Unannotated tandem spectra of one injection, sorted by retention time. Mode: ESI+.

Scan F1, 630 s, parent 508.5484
{256.2625, 11} | {256.3110, 8} | {265.9645, 10} | {306.8934, 10} |
{371.1729, 12} | {438.2367, 12} | {441.2980, 21} | {442.3023, 12} |
{505.3107, 9} | {508.5423, 100}

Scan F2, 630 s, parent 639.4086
{283.2590, 26} | {296.9510, 10} | {437.1801, 10} | {555.2983, 10} |
{569.3064, 24} | {606.4222, 11} | {607.8787, 10} | {635.5077, 10} |
{637.4589, 16} | {639.4075, 100}

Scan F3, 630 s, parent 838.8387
{158.9629, 23} | {226.9502, 100} | {294.9358, 18} | {362.9255, 19} |
{430.9084, 34} | {566.8928, 35} | {591.0630, 11} | {702.8567, 24} |
{770.8339, 11} | {833.7434, 11}

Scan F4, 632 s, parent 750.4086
{226.9502, 8} | {693.3478, 11} | {694.3532, 6} | {695.3516, 8} |
{709.3782, 100} | {710.3817, 48} | {711.3792, 59} | {712.3810, 26} |
{713.3948, 5} | {747.8427, 5}

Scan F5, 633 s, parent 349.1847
{123.0815, 5} | {129.9828, 6} | {158.9681, 4} | {225.0500, 6} |
{321.2331, 5} | {346.8950, 5} | {347.0285, 5} | {347.1249, 5} |
{347.1745, 9} | {349.1844, 100}

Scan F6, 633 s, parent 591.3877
{173.0759, 20} | {184.8906, 15} | {193.0472, 17} | {212.0586, 11} |
{254.8819, 12} | {262.1198, 16} | {320.8601, 18} | {589.3492, 12} |
{589.4402, 66} | {591.3843, 100}

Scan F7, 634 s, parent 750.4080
{653.3099, 5} | {693.3511, 5} | {709.3787, 100} | {710.3846, 48} |
{711.3789, 50} | {712.3821, 15} | {713.3819, 8} | {746.8489, 5}

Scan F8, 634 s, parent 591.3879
{153.0619, 10} | {167.0775, 10} | {171.0634, 12} | {173.0773, 32} |
{226.9486, 10} | {525.2871, 20} | {535.3248, 14} | {589.3427, 12} |
{589.4389, 83} | {591.3876, 100}

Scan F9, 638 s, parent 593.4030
{167.0739, 16} | {173.0788, 76} | {226.9506, 20} | {479.2571, 13} |
{481.2878, 19} | {525.2759, 13} | {590.0636, 12} | {591.3859, 50} |
{591.4445, 21} | {593.4024, 100}

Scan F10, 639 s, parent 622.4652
{158.9635, 11} | {226.9526, 25} | {265.9778, 11} | {324.3617, 11} |
{337.2292, 12} | {446.7325, 12} | {588.8353, 11} | {619.4180, 17} |
{620.4051, 12} | {622.4644, 100}

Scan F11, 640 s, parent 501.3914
{158.9670, 19} | {226.9520, 79} | {294.9423, 16} | {320.8630, 14} |
{362.9265, 21} | {430.9116, 15} | {437.2296, 14} | {441.2988, 27} |
{499.2848, 11} | {501.3876, 100}

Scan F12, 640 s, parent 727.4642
{226.9524, 17} | {252.8775, 11} | {311.2208, 15} | {323.0437, 11} |
{517.0186, 11} | {524.8164, 22} | {658.3769, 11} | {685.4346, 19} |
{686.4370, 18} | {727.4592, 100}

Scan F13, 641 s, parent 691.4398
{224.0954, 19} | {226.9480, 22} | {251.0904, 32} | {269.1043, 16} |
{271.0798, 18} | {519.2841, 19} | {579.3113, 23} | {631.4263, 39} |
{688.4633, 30} | {691.4389, 100}

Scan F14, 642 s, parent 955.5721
{206.1273, 7} | {217.1135, 7} | {226.9492, 12} | {268.9525, 7} |
{362.9220, 9} | {402.9442, 8} | {454.5309, 9} | {536.6151, 7} |
{941.6918, 13} | {955.5665, 100}

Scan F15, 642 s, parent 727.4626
{226.9466, 17} | {307.1614, 13} | {453.8859, 11} | {524.8224, 11} |
{592.8175, 17} | {660.7844, 15} | {681.1417, 11} | {685.4281, 17} |
{702.4987, 10} | {727.4600, 100}

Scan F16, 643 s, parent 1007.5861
{226.9539, 11} | {232.1785, 5} | {338.1399, 5} | {885.4488, 5} |
{937.5714, 6} | {939.5967, 100} | {940.5979, 84} | {941.6029, 29} |
{942.6083, 7} | {1007.5817, 31}

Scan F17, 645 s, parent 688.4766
{233.0847, 36} | {251.0913, 95} | {269.1046, 46} | {271.0784, 51} |
{325.1631, 45} | {459.2714, 47} | {571.3888, 42} | {631.4077, 55} |
{686.4508, 100} | {688.4745, 95}

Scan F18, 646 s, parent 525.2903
{184.8849, 18} | {282.3140, 13} | {320.8665, 16} | {350.3455, 12} |
{389.8535, 9} | {460.3462, 9} | {522.5939, 34} | {523.3524, 21} |
{523.5946, 28} | {525.2878, 100}

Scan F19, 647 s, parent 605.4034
{187.0571, 5} | {225.0732, 9} | {265.9590, 7} | {295.1499, 5} |
{401.9354, 6} | {469.9196, 5} | {493.2760, 9} | {545.3679, 4} |
{603.3956, 4} | {605.3990, 100}

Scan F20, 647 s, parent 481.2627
{141.1612, 5} | {207.1429, 5} | {292.3392, 6} | {308.8974, 5} |
{427.1967, 6} | {441.2959, 100} | {442.3016, 34} | {443.3015, 7} |
{479.2732, 5} | {481.2594, 50}

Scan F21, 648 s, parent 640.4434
{162.9039, 14} | {207.1114, 13} | {237.9727, 14} | {283.2626, 31} |
{284.2674, 13} | {368.9639, 13} | {637.4288, 19} | {638.6721, 17} |
{638.8992, 15} | {640.4407, 100}

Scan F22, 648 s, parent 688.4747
{189.0926, 54} | {223.0985, 46} | {233.0801, 67} | {251.0899, 100} |
{269.1035, 83} | {271.0786, 61} | {325.1629, 49} | {459.2662, 59} |
{685.4365, 86} | {688.4750, 100}

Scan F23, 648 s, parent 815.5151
{150.1254, 14} | {226.9492, 18} | {229.1436, 10} | {252.8680, 10} |
{336.9329, 11} | {356.0694, 10} | {399.2096, 12} | {441.2946, 14} |
{524.8431, 10} | {815.5135, 100}

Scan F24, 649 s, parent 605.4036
{179.0689, 4} | {197.0775, 2} | {225.0755, 6} | {362.9198, 2} |
{401.9316, 4} | {469.9150, 3} | {493.2747, 3} | {494.2821, 3} |
{603.4634, 2} | {605.4012, 100}

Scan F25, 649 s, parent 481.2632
{226.9493, 11} | {280.2104, 9} | {308.9600, 8} | {342.2026, 8} |
{345.1985, 8} | {441.2951, 100} | {442.3010, 16} | {443.2930, 12} |
{479.2611, 13} | {481.2587, 62}

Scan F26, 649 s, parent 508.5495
{209.0346, 10} | {226.9509, 15} | {256.2625, 15} | {437.2319, 10} |
{439.1794, 12} | {441.2958, 30} | {505.3265, 12} | {505.5294, 9} |
{506.5255, 56} | {508.5446, 100}

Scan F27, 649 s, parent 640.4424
{283.2567, 36} | {284.2647, 17} | {295.9741, 15} | {385.1745, 17} |
{437.1839, 15} | {508.9449, 16} | {569.3054, 15} | {570.3238, 33} |
{637.9622, 23} | {640.4364, 100}

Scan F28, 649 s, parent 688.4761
{223.0959, 17} | {251.0926, 63} | {252.0950, 20} | {269.1008, 21} |
{271.0781, 20} | {516.3271, 31} | {628.4530, 28} | {685.4346, 21} |
{686.4464, 23} | {688.4702, 100}

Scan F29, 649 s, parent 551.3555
{147.0837, 12} | {272.1471, 10} | {464.5025, 11} | {481.2515, 13} |
{482.2637, 12} | {492.5476, 11} | {508.5438, 12} | {548.3878, 15} |
{549.3365, 19} | {551.3507, 100}

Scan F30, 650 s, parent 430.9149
{158.9643, 25} | {221.1292, 10} | {226.9511, 100} | {227.9514, 10} |
{228.9567, 11} | {294.9417, 12} | {362.9224, 10} | {429.2413, 11} |
{429.2762, 13} | {429.3200, 19}

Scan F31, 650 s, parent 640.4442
{212.1368, 15} | {283.2621, 25} | {284.2667, 43} | {289.1463, 16} |
{360.1183, 17} | {388.2634, 16} | {569.3087, 22} | {638.6829, 27} |
{638.9344, 20} | {640.4391, 100}

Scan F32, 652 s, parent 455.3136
{111.0358, 4} | {268.3038, 5} | {275.1042, 5} | {282.3247, 4} |
{289.1566, 5} | {315.1574, 9} | {419.2545, 5} | {427.6829, 4} |
{436.4872, 5} | {455.3127, 100}

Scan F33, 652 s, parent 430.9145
{149.0253, 18} | {158.9629, 33} | {201.0701, 9} | {226.9509, 100} |
{227.0819, 9} | {303.2365, 10} | {348.1677, 9} | {388.3302, 11} |
{429.1906, 11} | {429.3201, 23}

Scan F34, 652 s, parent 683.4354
{131.1722, 10} | {133.0755, 9} | {158.9656, 11} | {205.0831, 9} |
{234.1509, 12} | {308.1501, 13} | {379.9207, 8} | {419.2504, 9} |
{516.3342, 9} | {683.4326, 100}

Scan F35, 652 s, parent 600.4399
{179.0692, 36} | {207.0656, 58} | {225.0753, 100} | {226.9516, 30} |
{281.1399, 29} | {299.1477, 27} | {362.9398, 30} | {411.2766, 48} |
{488.2972, 32} | {598.3893, 36}

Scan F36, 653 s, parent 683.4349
{188.1477, 9} | {207.0658, 9} | {216.1412, 9} | {226.9499, 19} |
{308.1528, 10} | {519.3598, 14} | {574.3318, 10} | {613.3332, 10} |
{628.4619, 14} | {683.4339, 100}

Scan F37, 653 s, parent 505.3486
{184.8904, 37} | {300.9855, 31} | {334.2245, 33} | {399.2537, 30} |
{437.2354, 58} | {438.2379, 42} | {441.2948, 61} | {503.3313, 44} |
{503.3927, 38} | {505.3507, 100}

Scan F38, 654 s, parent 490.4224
{131.9986, 33} | {216.9290, 28} | {378.9086, 31} | {475.5080, 33} |
{487.3795, 29} | {488.3321, 62} | {488.4759, 51} | {488.5110, 31} |
{488.8425, 39} | {490.4199, 100}

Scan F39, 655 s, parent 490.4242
{158.9657, 21} | {199.8472, 24} | {231.1064, 36} | {242.2846, 34} |
{352.8999, 21} | {353.9101, 20} | {406.2676, 24} | {487.3612, 22} |
{488.3261, 30} | {490.4231, 100}

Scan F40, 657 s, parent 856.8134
{226.9489, 84} | {362.9197, 14} | {438.5021, 100} | {439.5034, 28} |
{440.5026, 22} | {441.2958, 77} | {442.2914, 17} | {443.2975, 12} |
{583.8820, 15} | {854.6759, 16}

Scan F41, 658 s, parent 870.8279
{226.9509, 27} | {315.1549, 13} | {362.9288, 13} | {438.5031, 100} |
{439.5044, 45} | {441.2980, 65} | {442.2971, 29} | {454.5032, 11} |
{455.3131, 55} | {456.3108, 23}

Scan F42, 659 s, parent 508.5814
{167.0039, 12} | {199.0888, 11} | {226.9497, 11} | {238.2646, 11} |
{438.1671, 12} | {441.2955, 28} | {471.8086, 11} | {506.2867, 11} |
{506.5266, 60} | {508.5776, 100}

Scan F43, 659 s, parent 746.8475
{693.3462, 8} | {709.3795, 100} | {710.3817, 40} | {711.3785, 14}

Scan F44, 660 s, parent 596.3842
{158.9604, 73} | {181.0847, 34} | {226.9494, 51} | {252.8768, 55} |
{254.2815, 48} | {313.2078, 34} | {338.1989, 34} | {593.3996, 38} |
{594.8677, 37} | {596.3810, 100}

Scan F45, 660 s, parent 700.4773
{158.9649, 26} | {226.9500, 53} | {294.9353, 15} | {320.1538, 39} |
{362.9229, 28} | {430.9153, 51} | {498.8993, 20} | {528.3365, 28} |
{566.8883, 15} | {700.4752, 100}

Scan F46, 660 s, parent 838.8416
{158.9640, 18} | {226.9494, 100} | {257.1015, 13} | {362.9272, 39} |
{363.9357, 15} | {430.9153, 13} | {498.9021, 37} | {566.8931, 32} |
{700.4881, 12} | {702.8627, 28}

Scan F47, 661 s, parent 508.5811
{255.2921, 12} | {256.2727, 10} | {256.2980, 19} | {257.2898, 13} |
{306.8955, 15} | {381.8045, 11} | {437.2281, 16} | {441.2968, 26} |
{506.5304, 64} | {508.5775, 100}

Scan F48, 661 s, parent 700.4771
{226.9528, 24} | {274.1398, 9} | {302.1376, 13} | {320.1472, 15} |
{430.9153, 26} | {498.9001, 9} | {528.3315, 10} | {566.8950, 7} |
{640.4548, 10} | {700.4769, 100}

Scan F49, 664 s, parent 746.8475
{693.3500, 5} | {709.3818, 100} | {710.3851, 37} | {711.3824, 18}

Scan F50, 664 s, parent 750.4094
{693.3481, 6} | {709.3817, 100} | {710.3844, 49} | {711.3821, 50} |
{712.3814, 17} | {713.3860, 5}

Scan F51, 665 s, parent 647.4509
{203.1385, 6} | {283.2614, 5} | {378.9003, 6} | {423.2012, 11} |
{517.3278, 12} | {535.3246, 13} | {536.3299, 6} | {645.3752, 6} |
{645.4892, 6} | {647.4485, 100}

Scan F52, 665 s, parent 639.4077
{90.9788, 13} | {226.9509, 17} | {265.9591, 18} | {283.2637, 28} |
{447.9034, 12} | {455.3174, 13} | {637.3468, 20} | {637.4418, 22} |
{637.4980, 12} | {639.4084, 100}

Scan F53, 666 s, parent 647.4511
{158.9659, 5} | {226.9566, 9} | {362.9219, 6} | {423.1987, 6} |
{535.3176, 6} | {536.3137, 5} | {643.4713, 6} | {645.3736, 6} |
{645.5032, 6} | {647.4500, 100}

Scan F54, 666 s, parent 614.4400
{133.0688, 6} | {301.1232, 6} | {390.1909, 12} | {391.1833, 6} |
{502.3157, 29} | {503.3127, 8} | {611.4206, 9} | {611.9203, 7} |
{612.5016, 8} | {614.4396, 100}

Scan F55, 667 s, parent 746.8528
{693.3481, 6} | {709.3816, 100} | {710.3848, 34} | {711.3802, 15} |
{746.8433, 5}

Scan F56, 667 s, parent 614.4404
{226.9495, 4} | {243.9364, 3} | {390.1869, 6} | {406.9410, 3} |
{502.3131, 14} | {503.3170, 5} | {611.5682, 3} | {612.4223, 3} |
{612.5217, 3} | {614.4380, 100}

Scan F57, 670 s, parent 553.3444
{441.2174, 16} | {442.2253, 9} | {492.5548, 10} | {497.2778, 100} |
{498.2825, 26} | {499.2838, 16} | {550.6273, 19} | {551.3539, 47} |
{551.6254, 17} | {551.8334, 9}

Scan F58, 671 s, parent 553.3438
{122.0965, 8} | {240.2628, 10} | {282.3206, 7} | {441.2158, 13} |
{482.2632, 8} | {497.2791, 100} | {498.2816, 45} | {550.6208, 22} |
{551.3553, 59} | {551.6331, 17}

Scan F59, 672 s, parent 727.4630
{151.1254, 8} | {158.9673, 15} | {226.9503, 10} | {252.8759, 9} |
{320.8630, 12} | {425.9889, 8} | {569.3156, 9} | {685.4340, 17} |
{686.4292, 16} | {727.4592, 100}

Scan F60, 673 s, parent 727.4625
{158.9655, 8} | {159.9682, 8} | {226.9530, 12} | {265.9632, 8} |
{303.1323, 8} | {367.2801, 8} | {373.1273, 8} | {379.2029, 8} |
{725.4068, 9} | {727.4558, 100}

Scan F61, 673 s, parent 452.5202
{121.0694, 18} | {127.0429, 19} | {129.9918, 19} | {194.1514, 19} |
{247.7546, 18} | {270.2172, 21} | {406.2912, 17} | {420.2530, 19} |
{450.2346, 20} | {452.5204, 100}

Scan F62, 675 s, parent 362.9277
{110.0585, 10} | {158.9626, 100} | {163.0743, 12} | {196.0000, 11} |
{196.1282, 10} | {226.9495, 98} | {258.1011, 10} | {360.1749, 10} |
{361.1574, 11} | {361.2408, 13}

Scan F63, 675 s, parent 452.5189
{127.0408, 11} | {200.2355, 12} | {214.2523, 14} | {246.1097, 12} |
{261.1154, 11} | {330.1944, 11} | {381.3026, 11} | {409.9904, 14} |
{450.4055, 14} | {452.5184, 100}

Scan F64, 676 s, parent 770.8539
{226.9503, 100} | {294.9422, 30} | {362.9225, 75} | {430.9117, 48} |
{498.8988, 29} | {538.1506, 22} | {566.8784, 50} | {592.8159, 24} |
{634.8710, 38} | {702.8583, 25}

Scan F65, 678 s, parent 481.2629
{162.1207, 7} | {166.1005, 8} | {243.9417, 7} | {377.3117, 7} |
{434.3364, 9} | {441.2995, 54} | {442.3007, 15} | {477.8213, 7} |
{478.4938, 10} | {481.2650, 100}

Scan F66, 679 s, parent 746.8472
{158.9648, 14} | {226.9522, 28} | {230.9588, 10} | {693.3621, 14} |
{709.3812, 100} | {710.3834, 51} | {711.3777, 24} | {743.4078, 18} |
{744.8306, 11} | {746.8492, 40}

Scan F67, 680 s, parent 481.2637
{109.1045, 8} | {191.1078, 12} | {218.0741, 9} | {290.1832, 9} |
{367.2580, 11} | {420.2253, 10} | {441.2935, 58} | {442.3069, 15} |
{478.7605, 10} | {481.2620, 100}

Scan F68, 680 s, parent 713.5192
{158.1063, 8} | {184.8918, 8} | {226.9531, 13} | {300.2499, 8} |
{436.2289, 8} | {521.1735, 8} | {662.4395, 9} | {711.4325, 21} |
{711.7367, 8} | {713.5190, 100}

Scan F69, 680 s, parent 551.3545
{122.0913, 10} | {212.0328, 10} | {227.2021, 10} | {261.0933, 10} |
{287.1433, 10} | {464.5132, 10} | {481.2575, 15} | {482.2695, 11} |
{548.4979, 10} | {551.3522, 100}

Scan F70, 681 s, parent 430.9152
{133.0914, 7} | {158.9650, 27} | {165.0919, 10} | {226.9510, 100} |
{227.9557, 11} | {362.9231, 8} | {415.2540, 13} | {429.2744, 12} |
{429.3209, 19} | {429.3753, 7}

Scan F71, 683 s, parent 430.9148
{158.9639, 13} | {226.9515, 100} | {227.9559, 10} | {294.9417, 9} |
{362.9234, 7} | {415.2525, 9} | {428.2288, 6} | {429.2808, 8} |
{429.3168, 23} | {429.3744, 6}

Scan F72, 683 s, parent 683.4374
{158.9631, 8} | {226.9537, 12} | {235.1296, 8} | {258.1877, 8} |
{312.3037, 8} | {447.9043, 8} | {548.4343, 10} | {613.3306, 14} |
{680.4250, 12} | {683.4331, 100}

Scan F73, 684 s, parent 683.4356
{158.9624, 5} | {196.1394, 4} | {226.9477, 8} | {243.9354, 5} |
{547.4483, 5} | {599.3329, 4} | {613.3362, 8} | {619.3914, 5} |
{681.4334, 6} | {683.4338, 100}

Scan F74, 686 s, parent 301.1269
{152.0592, 6} | {165.0119, 6} | {185.8891, 6} | {242.1331, 6} |
{252.8757, 13} | {263.1910, 6} | {283.1754, 12} | {299.2220, 9} |
{299.3162, 7} | {301.1268, 100}

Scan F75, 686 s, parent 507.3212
{219.2130, 14} | {397.2360, 15} | {437.2334, 41} | {441.2937, 27} |
{469.3271, 52} | {504.8203, 14} | {505.3364, 16} | {505.4509, 14} |
{505.5126, 15} | {507.3276, 100}

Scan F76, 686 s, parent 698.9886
{158.9644, 22} | {226.9520, 66} | {311.2920, 22} | {312.2979, 20} |
{362.9258, 31} | {430.9107, 43} | {566.8905, 42} | {696.6459, 24} |
{697.4449, 24} | {698.9847, 100}

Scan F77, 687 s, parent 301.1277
{164.0729, 6} | {184.8904, 10} | {197.2036, 6} | {226.9539, 11} |
{233.0629, 8} | {283.1746, 12} | {297.1826, 8} | {298.3468, 11} |
{299.1871, 6} | {301.1275, 100}

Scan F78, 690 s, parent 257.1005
{171.1133, 9} | {189.0823, 6} | {193.1020, 6} | {200.8133, 8} |
{255.0781, 7} | {255.1203, 7} | {255.1425, 6} | {255.1804, 7} |
{257.0999, 100}

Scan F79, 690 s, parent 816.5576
{90.9804, 23} | {226.9541, 62} | {295.1161, 25} | {305.1282, 39} |
{323.1110, 42} | {754.5071, 27} | {758.5399, 26} | {813.5629, 30} |
{814.5417, 57} | {816.5532, 100}

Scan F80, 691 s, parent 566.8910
{158.9646, 55} | {159.9784, 14} | {226.9504, 100} | {251.1937, 12} |
{294.9422, 26} | {362.9243, 77} | {363.9267, 16} | {430.9119, 32} |
{564.6088, 15} | {565.3422, 13}

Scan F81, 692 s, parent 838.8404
{158.9626, 14} | {226.9507, 100} | {227.9523, 16} | {379.9414, 12} |
{430.9166, 46} | {498.9085, 12} | {566.8887, 34} | {567.8922, 14} |
{634.8719, 18} | {702.8669, 31}

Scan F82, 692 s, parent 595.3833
{189.0934, 9} | {226.9483, 8} | {228.2709, 9} | {253.8851, 8} |
{370.2383, 9} | {388.8557, 8} | {525.2838, 12} | {535.6058, 8} |
{593.3615, 10} | {595.3795, 100}

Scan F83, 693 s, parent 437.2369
{149.0227, 5} | {184.9010, 7} | {186.8858, 6} | {214.2147, 6} |
{239.1414, 6} | {371.1626, 8} | {434.2802, 10} | {434.7668, 7} |
{435.2234, 8} | {437.2357, 100}

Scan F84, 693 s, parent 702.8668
{158.9636, 26} | {226.9514, 100} | {362.9249, 32} | {430.9125, 57} |
{431.9082, 17} | {498.9007, 31} | {566.8898, 16} | {592.3813, 17} |
{698.9855, 28} | {699.4849, 22}

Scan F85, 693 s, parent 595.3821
{226.9508, 21} | {254.2798, 11} | {255.2827, 10} | {256.2693, 11} |
{296.3244, 14} | {320.8611, 13} | {456.8442, 11} | {492.5428, 13} |
{525.2992, 15} | {595.3829, 100}

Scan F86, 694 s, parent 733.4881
{226.9495, 14} | {261.0769, 8} | {279.0847, 21} | {280.0903, 9} |
{297.0959, 8} | {430.9112, 13} | {561.3420, 11} | {673.4681, 16} |
{698.4773, 7} | {733.4842, 100}

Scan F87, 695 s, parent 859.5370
{129.9917, 11} | {158.9615, 17} | {177.1162, 10} | {226.9514, 25} |
{386.8486, 10} | {441.2920, 22} | {488.7702, 11} | {566.9219, 11} |
{706.5240, 10} | {859.5332, 100}

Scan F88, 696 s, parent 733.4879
{226.9505, 7} | {261.0780, 7} | {279.0848, 11} | {430.9166, 6} |
{561.3380, 7} | {673.4612, 15} | {674.4673, 5} | {730.5131, 8} |
{731.5295, 6} | {733.4843, 100}

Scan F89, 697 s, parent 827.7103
{226.9548, 16} | {315.1917, 8} | {355.0638, 10} | {362.9290, 11} |
{437.2403, 8} | {551.5018, 11} | {571.4702, 9} | {573.4847, 10} |
{825.5630, 17} | {827.7111, 100}

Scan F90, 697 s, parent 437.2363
{184.8895, 12} | {300.9670, 9} | {354.1170, 7} | {371.1593, 15} |
{394.4142, 7} | {434.2943, 14} | {435.2035, 8} | {435.2353, 7} |
{435.2991, 10} | {437.2362, 100}

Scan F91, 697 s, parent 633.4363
{158.9637, 36} | {226.9524, 80} | {362.9290, 66} | {363.9251, 15} |
{430.9154, 53} | {498.8980, 19} | {521.3099, 19} | {569.3062, 20} |
{631.5980, 16} | {633.4339, 100}

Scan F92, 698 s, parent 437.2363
{122.0946, 5} | {270.0054, 4} | {320.8594, 5} | {351.0974, 5} |
{371.1599, 8} | {434.2899, 15} | {434.4249, 5} | {435.2213, 5} |
{435.2886, 9} | {437.2361, 100}

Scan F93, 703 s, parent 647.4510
{193.0511, 3} | {211.0582, 6} | {226.9497, 4} | {243.9413, 3} |
{423.1951, 6} | {535.3246, 15} | {536.3291, 6} | {644.4543, 2} |
{645.4781, 2} | {647.4479, 100}

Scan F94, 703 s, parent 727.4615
{226.9517, 9} | {280.0876, 6} | {477.3146, 19} | {540.3555, 9} |
{617.4081, 6} | {685.4333, 14} | {724.9784, 7} | {725.4672, 7} |
{725.6628, 7} | {727.4549, 100}

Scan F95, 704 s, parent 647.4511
{265.9621, 1} | {362.9330, 1} | {423.2000, 4} | {461.2459, 2} |
{535.3262, 12} | {536.3264, 5} | {537.3308, 1} | {644.5934, 1} |
{645.4877, 1} | {647.4495, 100}

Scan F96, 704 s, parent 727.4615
{158.9633, 12} | {226.9519, 15} | {294.1328, 19} | {300.9643, 13} |
{391.2841, 33} | {477.3145, 17} | {478.3195, 14} | {657.3808, 12} |
{685.4335, 19} | {727.4590, 100}

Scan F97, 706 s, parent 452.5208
{151.0819, 5} | {219.8387, 5} | {228.2749, 6} | {228.9640, 4} |
{229.2803, 5} | {242.2817, 5} | {275.1580, 5} | {388.8691, 4} |
{450.2096, 6} | {452.5208, 100}

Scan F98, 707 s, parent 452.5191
{204.1875, 3} | {226.9512, 3} | {240.2888, 4} | {242.2921, 7} |
{254.2801, 7} | {317.2204, 3} | {413.2656, 5} | {436.4804, 3} |
{449.2121, 3} | {452.5192, 100}

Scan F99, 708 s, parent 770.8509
{125.1108, 19} | {158.9622, 30} | {226.9503, 100} | {362.9274, 40} |
{430.9177, 47} | {498.9036, 72} | {566.8923, 48} | {768.5277, 25} |
{768.7064, 24} | {770.8401, 31}

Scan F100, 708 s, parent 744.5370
{122.0961, 17} | {226.9602, 15} | {251.0960, 21} | {252.0982, 19} |
{575.3504, 14} | {632.4165, 21} | {687.4944, 12} | {741.4672, 13} |
{742.5266, 100} | {744.5400, 82}

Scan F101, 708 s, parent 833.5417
{226.9532, 29} | {290.1642, 15} | {334.1702, 24} | {352.1757, 16} |
{566.8873, 18} | {770.5401, 15} | {830.5883, 100} | {830.7198, 15} |
{831.5784, 58} | {833.5341, 30}

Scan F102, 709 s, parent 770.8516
{158.9644, 33} | {226.9526, 100} | {265.9649, 19} | {362.9285, 29} |
{430.9174, 30} | {498.9017, 48} | {566.8862, 31} | {634.8740, 17} |
{702.8707, 20} | {767.6069, 15}

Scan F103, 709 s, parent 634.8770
{158.9605, 23} | {207.0982, 11} | {226.9514, 100} | {227.9581, 21} |
{283.2671, 16} | {294.9412, 27} | {362.9279, 49} | {430.9129, 35} |
{498.9045, 17} | {569.3152, 16}

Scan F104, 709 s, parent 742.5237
{205.0858, 23} | {251.0915, 52} | {269.1025, 26} | {463.2330, 22} |
{518.2723, 21} | {540.8873, 19} | {575.3577, 30} | {685.5226, 22} |
{687.4819, 24} | {742.5220, 100}

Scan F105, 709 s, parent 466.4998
{158.1568, 11} | {242.2502, 15} | {242.2855, 10} | {265.9633, 26} |
{463.2792, 26} | {463.5175, 15} | {463.7792, 18} | {464.5158, 14} |
{464.7848, 10} | {466.4990, 100}

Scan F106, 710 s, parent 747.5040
{205.0860, 8} | {233.0817, 4} | {251.0924, 28} | {269.1036, 4} |
{575.3574, 8} | {635.3737, 4} | {687.4803, 8} | {744.5383, 8} |
{745.5451, 8} | {747.5018, 100}

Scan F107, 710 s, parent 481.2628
{149.0243, 6} | {166.0878, 6} | {254.2859, 7} | {441.2949, 15} |
{442.2986, 11} | {446.2843, 8} | {478.3350, 6} | {479.0491, 6} |
{479.2418, 7} | {481.2650, 100}

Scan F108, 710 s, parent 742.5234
{205.0878, 39} | {226.9524, 17} | {233.0831, 22} | {251.0937, 47} |
{269.1015, 23} | {630.3989, 24} | {631.3993, 23} | {632.4147, 18} |
{687.4738, 20} | {742.5259, 100}

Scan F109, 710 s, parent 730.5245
{226.9523, 35} | {430.9189, 22} | {685.4349, 69} | {686.4416, 100} |
{687.4411, 23} | {688.4479, 14} | {727.4614, 67} | {728.0080, 24} |
{728.4696, 33} | {730.5240, 12}

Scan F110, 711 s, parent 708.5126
{243.9408, 17} | {439.2026, 43} | {495.2666, 100} | {496.2719, 40} |
{551.3273, 53} | {552.3315, 49} | {607.3892, 31} | {663.4525, 95} |
{664.4583, 54} | {708.5112, 78}

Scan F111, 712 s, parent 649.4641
{213.0729, 15} | {226.9537, 24} | {305.1712, 10} | {366.1995, 8} |
{477.3154, 14} | {535.3214, 16} | {589.4428, 8} | {610.5113, 8} |
{647.4496, 63} | {649.4662, 100}

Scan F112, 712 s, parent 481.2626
{124.0133, 8} | {149.0244, 7} | {209.0388, 8} | {265.9641, 7} |
{388.2141, 9} | {411.1173, 7} | {438.4402, 7} | {441.2997, 32} |
{479.2928, 7} | {481.2637, 100}

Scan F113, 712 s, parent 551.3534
{155.0684, 13} | {226.9509, 19} | {240.2668, 11} | {329.2743, 14} |
{378.3712, 15} | {481.2617, 17} | {492.5460, 20} | {519.3365, 12} |
{548.6057, 19} | {551.3561, 100}

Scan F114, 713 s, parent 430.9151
{149.0261, 7} | {158.9625, 18} | {160.9742, 10} | {226.9523, 100} |
{265.9615, 6} | {294.9372, 7} | {311.2878, 6} | {415.2502, 12} |
{429.2761, 7} | {429.3175, 21}

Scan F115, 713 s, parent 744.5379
{205.0834, 44} | {251.0905, 100} | {269.1017, 33} | {515.3344, 30} |
{575.3522, 45} | {663.4503, 26} | {684.5115, 27} | {687.4757, 31} |
{742.5175, 36} | {744.5355, 89}

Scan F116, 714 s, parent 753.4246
{158.9600, 9} | {226.9518, 18} | {447.9067, 9} | {683.4321, 12} |
{685.4332, 100} | {686.4335, 80} | {687.4415, 29} | {710.3927, 15} |
{749.5055, 14} | {750.5020, 15}

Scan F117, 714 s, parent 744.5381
{187.0745, 22} | {205.0849, 24} | {233.0800, 42} | {251.0911, 88} |
{269.1006, 54} | {495.2660, 37} | {575.3564, 26} | {684.5103, 28} |
{687.4794, 32} | {744.5353, 100}

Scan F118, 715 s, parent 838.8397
{158.9642, 13} | {173.0780, 100} | {174.0804, 24} | {226.9498, 61} |
{294.9329, 11} | {362.9254, 11} | {430.9090, 19} | {566.8857, 23} |
{702.8613, 18} | {835.5660, 11}

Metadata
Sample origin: Cyanobacteria
Mass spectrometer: maXis
Preparation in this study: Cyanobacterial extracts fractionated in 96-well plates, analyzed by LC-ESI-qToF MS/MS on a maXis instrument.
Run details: method: LC-ESI-qToF MS/MS, maXis
Dataset: Cyanobacteria
